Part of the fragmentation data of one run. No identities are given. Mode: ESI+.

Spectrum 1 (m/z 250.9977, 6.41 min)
mz	I(rel)
59.040	3
69.035	7
78.968	3
84.045	37
98.064	10
114.057	7
124.086	7
128.075	7
130.058	29
142.052	7
152.079	7
170.087	10
196.969	43
223.981	100

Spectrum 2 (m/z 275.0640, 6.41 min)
mz	I(rel)
43.019	4
70.068	9
81.037	6
84.079	4
85.031	4
94.993	6
98.062	4
109.031	9
113.004	100
116.075	4
155.033	4
165.068	4
175.131	4
188.012	4

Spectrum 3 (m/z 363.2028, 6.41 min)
mz	I(rel)
70.069	21
71.071	11
86.096	11
100.055	11
112.092	16
113.004	11
115.092	11
160.101	16
176.126	21
215.119	21
216.132	16
217.129	27
345.186	16
363.207	100

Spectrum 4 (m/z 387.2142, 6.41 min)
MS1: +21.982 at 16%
mz	I(rel)
46.066	75
70.069	50
136.070	25
158.103	75
185.062	50
203.155	75
217.000	50
227.026	75
271.018	50
279.075	50
328.031	50
330.091	50
346.049	100
357.204	50

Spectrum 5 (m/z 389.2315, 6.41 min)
mz	I(rel)
70.067	21
72.083	11
101.067	21
111.048	11
129.063	32
130.059	32
133.098	21
142.103	11
175.124	100
187.115	43
257.170	21
274.200	71
387.195	21
389.236	53

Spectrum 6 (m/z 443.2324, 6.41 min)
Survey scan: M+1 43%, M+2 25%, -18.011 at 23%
mz	I(rel)
43.033	20
70.070	40
74.056	20
116.074	60
171.115	40
175.120	40
181.099	100
227.109	80
231.110	60
310.158	100
312.184	40
328.161	60
389.236	40
425.228	40

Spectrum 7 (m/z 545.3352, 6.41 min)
mz	I(rel)
113.033	33
120.849	33
185.100	33
199.111	67
200.858	67
268.141	100
309.191	67
327.131	100
347.263	67
374.052	67
381.231	67
399.245	67
501.340	67
527.350	100

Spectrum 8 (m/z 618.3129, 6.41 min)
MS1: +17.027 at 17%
mz	I(rel)
77.930	7
104.109	7
111.113	7
204.150	7
205.812	7
222.161	7
224.109	7
258.122	100
262.227	7
264.026	7
271.998	7
300.118	7
361.193	22
545.344	22

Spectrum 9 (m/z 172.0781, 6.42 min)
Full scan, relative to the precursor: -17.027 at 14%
mz	I(rel)
40.931	20
55.055	20
56.052	80
58.041	20
69.034	20
70.068	20
82.031	100
83.060	40
84.047	40
100.048	40
110.983	40
124.092	60
126.101	40
128.043	60

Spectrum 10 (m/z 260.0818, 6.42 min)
mz	I(rel)
46.066	12
70.065	100
71.062	31
88.091	18
98.982	34
104.108	42
105.111	18
115.090	24
116.074	39
125.005	31
172.115	18
173.103	18
180.104	18
186.084	18

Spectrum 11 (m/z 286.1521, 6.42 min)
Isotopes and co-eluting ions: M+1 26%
mz	I(rel)
67.054	18
70.069	89
71.076	18
76.898	18
84.082	53
85.018	18
86.100	35
91.053	18
95.055	18
99.025	18
125.028	35
127.090	100
185.047	35
189.089	53

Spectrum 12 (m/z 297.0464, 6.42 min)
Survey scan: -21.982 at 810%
mz	I(rel)
59.035	100
73.889	100
76.000	100
82.988	100
85.107	100
86.065	100
87.922	100
91.060	100
98.075	100
104.115	100
105.115	100
120.082	100
122.970	100
125.064	100

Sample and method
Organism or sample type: Homo sapiens
Acquired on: ABI Sciex 6600 TripleTOF
Genotype: wild type
Material: breast cancer cells
Strain: MCF-7
Run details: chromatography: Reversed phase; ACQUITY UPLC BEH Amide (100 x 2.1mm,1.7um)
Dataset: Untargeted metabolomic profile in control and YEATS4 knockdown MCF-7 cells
